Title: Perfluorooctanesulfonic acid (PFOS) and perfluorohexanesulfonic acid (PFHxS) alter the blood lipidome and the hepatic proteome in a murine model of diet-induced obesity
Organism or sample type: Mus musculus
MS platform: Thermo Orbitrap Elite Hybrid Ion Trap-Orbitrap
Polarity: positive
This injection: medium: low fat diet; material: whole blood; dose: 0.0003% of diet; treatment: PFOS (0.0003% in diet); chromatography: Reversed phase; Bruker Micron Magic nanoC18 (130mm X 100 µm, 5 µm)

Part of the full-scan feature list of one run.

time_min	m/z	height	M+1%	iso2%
22.10	469.329	2.1e3	37	-
22.10	455.249	2.1e3	-	-
22.10	456.864	1.8e3	-	-
22.10	413.207	1.8e3	51	-
22.10	436.879	1.7e3	-	-
22.10	469.082	1.4e3	-	-
22.10	352.981	1.4e3	-	-
22.10	425.215	1.2e3	-	-
22.10	803.424	1.2e3	-	-
22.10	373.219	1.1e3	-	-
22.10	433.204	1.1e3	-	-
22.10	391.194	1.1e3	-	-
22.10	399.738	1.0e3	-	-
22.10	391.225	1.0e3	74	-
22.10	438.239	9.5e2	-	-
22.10	516.302	9.5e2	-	-
22.10	359.240	9.2e2	-	-
22.10	447.346	8.4e2	-	-
22.10	369.012	8.2e2	-	-
22.10	670.151	8.0e2	65	-
22.10	465.231	7.9e2	-	-
22.10	483.133	7.8e2	-	-
22.14	593.158	1.8e4	-	-
22.14	577.126	1.0e4	-	-
22.14	579.106	8.6e3	40	-
22.14	414.270	7.1e3	13	-
22.14	431.092	3.6e3	-	-
22.14	485.044	3.3e3	-	-
22.14	357.062	3.3e3	-	-
22.14	386.015	2.5e3	-	-
22.14	387.023	2.3e3	-	-
22.14	523.132	2.1e3	-	-
22.14	653.124	1.9e3	53	-
22.14	624.236	1.7e3	-	-
22.14	601.087	1.7e3	-	-
22.14	419.316	1.7e3	29	-
22.14	417.210	1.6e3	-	-
22.14	417.056	1.4e3	-	-
22.14	353.040	1.2e3	-	-
22.14	557.095	1.1e3	-	-
22.14	409.114	1.0e3	-	-
22.14	555.173	1.0e3	-	-
22.14	421.329	1.0e3	-	-
22.14	357.204	9.8e2	-	-
22.14	359.064	9.7e2	-	-
22.14	781.443	8.9e2	-	-
22.14	476.199	8.9e2	-	-
22.21	595.154	5.2e3	-	-
22.21	533.191	1.4e3	51	-
22.21	350.987	1.4e3	-	-
22.21	611.325	7.9e2	-	-
22.26	481.262	2.6e3	-	-
22.26	525.288	2.5e3	-	-
22.26	437.236	1.7e3	-	-
22.26	507.101	1.7e3	-	-
22.26	357.073	1.4e3	-	-
22.26	393.210	1.2e3	-	-
22.26	426.291	1.1e3	-	-
22.26	459.280	1.0e3	-	-
22.26	479.278	9.2e2	-	-
22.26	471.096	9.1e2	-	-
22.26	670.174	8.8e2	-	-
22.26	688.199	8.6e2	-	-
22.26	433.047	8.2e2	-	-
22.26	432.742	8.0e2	-	-
22.29	521.135	1.7e4	-	-
22.29	651.145	3.0e3	-	-
22.29	617.137	1.3e3	40	-
22.29	454.970	1.2e3	-	-
22.29	358.071	9.5e2	-	-
22.29	743.193	8.7e2	-	-
22.29	761.219	7.6e2	-	-
22.29	542.808	7.6e2	-	-
22.32	421.752	1.1e3	50	-
22.35	424.229	1.4e3	-	-
22.35	653.143	1.2e3	-	-
22.37	413.238	1.2e3	51	-
22.41	847.451	9.5e2	-	-
22.43	435.722	1.0e3	-	-
22.43	825.469	8.4e2	-	-
22.47	430.888	1.2e4	-	-
22.47	432.885	1.0e4	-	-
22.47	428.891	5.6e3	9	-
22.47	842.496	9.0e2	-	-
22.52	434.882	3.5e3	58	-
22.52	452.881	1.7e3	-	-
22.52	974.813	1.2e3	-	-
22.52	730.827	1.1e3	-	-
22.52	376.899	9.0e2	-	-
22.54	781.824	1.7e3	-	-
22.54	594.852	7.7e2	-	-
22.54	618.830	7.6e2	-	-
22.57	622.364	2.0e3	-	-
22.57	627.320	1.5e3	-	-
22.57	605.338	8.2e2	-	-
22.64	565.283	6.2e3	31	-
22.64	360.175	5.3e3	39	-
22.64	543.301	4.7e3	-	-
22.64	521.257	4.1e3	27	-
22.64	499.275	2.8e3	-	-
